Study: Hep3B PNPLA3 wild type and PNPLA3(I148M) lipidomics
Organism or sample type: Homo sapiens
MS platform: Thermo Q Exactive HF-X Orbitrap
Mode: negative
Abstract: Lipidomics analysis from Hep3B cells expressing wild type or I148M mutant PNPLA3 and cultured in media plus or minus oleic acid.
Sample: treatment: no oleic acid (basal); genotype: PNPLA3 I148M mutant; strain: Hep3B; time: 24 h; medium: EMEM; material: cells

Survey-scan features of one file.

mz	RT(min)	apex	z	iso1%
222.9779	0.83	4.9e5	-	-
241.9941	0.86	6.2e5	1	9
316.9476	0.87	6.9e5	-	-
328.9794	0.87	5.1e5	1	13
369.0438	0.87	4.0e5	1	21
244.9079	0.90	4.3e5	1	8
305.1182	0.95	1.3e6	1	24
227.0710	0.95	9.8e5	1	17
411.1601	0.95	7.3e5	1	31
517.2019	0.95	3.7e5	1	33
210.8836	1.12	3.4e5	-	-
248.9602	1.14	1.6e6	1	5
265.1479	1.14	1.4e6	1	13
226.9781	1.17	6.0e5	1	5
293.1759	1.17	3.9e5	1	18
309.1741	1.26	3.9e5	1	15
311.1687	1.30	5.7e5	1	19
265.1480	1.33	1.2e6	1	14
325.1843	1.49	3.7e5	1	20
309.1742	1.52	4.7e5	1	17
555.2728	1.61	6.2e5	1	32
293.1794	1.78	3.9e5	1	17
509.2883	2.21	4.7e5	1	28
495.1883	2.44	4.7e5	1	28
473.2824	2.46	3.6e5	1	32
540.3305	2.58	1.2e7	1	28
480.3093	2.58	1.4e6	1	25
452.2781	2.61	7.9e6	1	23
573.3900	2.70	1.3e7	1	30
513.3687	2.71	1.2e6	1	32
572.3839	2.71	8.6e5	-	-
566.3462	2.73	1.9e6	1	30
485.3375	2.74	7.0e6	1	25
248.9601	2.74	2.7e6	-	-
484.3313	2.76	4.6e5	-	-
478.2937	2.78	2.8e6	1	27
554.3462	3.19	4.1e5	1	32
466.2937	3.24	5.0e5	1	25
568.3618	3.96	1.1e7	1	30
508.3405	3.96	1.1e6	1	30
248.9602	4.01	3.5e6	-	-
480.3094	4.03	1.6e7	1	26
226.9781	4.03	6.6e5	-	-
548.2970	4.03	3.3e5	1	24
506.3249	4.12	3.5e5	1	26
793.6291	5.25	5.9e5	1	52
762.6005	5.25	5.6e5	1	51
384.9352	5.27	4.6e5	-	-
248.9602	5.29	3.7e6	1	5
813.5978	5.29	2.1e6	1	52
465.3041	5.91	1.9e6	1	30
508.3407	6.07	4.7e5	1	30
813.5979	6.17	9.7e5	1	53
745.6105	6.17	8.1e5	1	51
793.6293	6.22	3.6e5	1	50
492.3459	6.73	6.8e5	1	27
814.6010	7.09	1.4e6	1	28
384.9352	7.09	6.2e5	1	9
793.6290	7.11	8.4e5	1	45
859.5876	7.11	5.8e5	1	62
765.4716	7.37	3.3e5	1	43
762.6004	7.45	7.5e5	1	52
865.5026	7.46	2.1e7	1	56
813.5975	7.46	5.8e6	1	48
248.9601	7.46	5.3e6	-	-
793.6287	7.46	1.8e6	1	52
745.6104	7.46	1.4e6	1	50
933.4901	7.46	5.7e5	1	59
859.5878	7.46	5.6e5	1	61
725.6416	7.46	3.9e5	1	51
271.0159	7.46	3.6e5	-	-
226.9780	7.48	9.6e5	-	-
212.9787	7.49	3.4e5	-	-
791.4872	7.57	1.2e6	1	50
536.3720	7.71	8.6e5	1	32
841.5027	7.72	5.3e5	1	55
867.5183	7.83	7.3e5	1	57
817.5030	7.89	1.1e6	1	51
843.5182	7.91	3.5e5	1	52
805.5033	8.22	6.2e5	1	54
843.5184	8.25	4.7e5	1	47
867.5186	8.26	1.6e6	1	54
855.5034	8.37	4.2e5	1	47
381.3375	8.39	3.9e5	1	22
796.5139	8.49	1.2e6	1	48
446.3764	8.58	5.9e5	1	27
708.4604	8.60	3.8e5	1	47
869.5339	8.68	3.6e5	1	66
793.5029	8.72	5.7e6	1	51
823.5327	8.72	8.7e5	-	-
734.4764	8.77	1.9e6	1	49
1066.6534	8.77	5.1e5	1	58
855.5030	8.78	2.8e6	1	47
822.5291	8.81	2.0e6	-	-
769.5714	8.81	1.6e6	1	48
701.5842	8.81	5.7e5	1	40
859.5878	8.83	3.7e5	1	74
719.4879	8.86	5.5e5	1	41
887.5059	8.89	7.9e5	1	51
819.5186	8.90	2.8e7	1	50
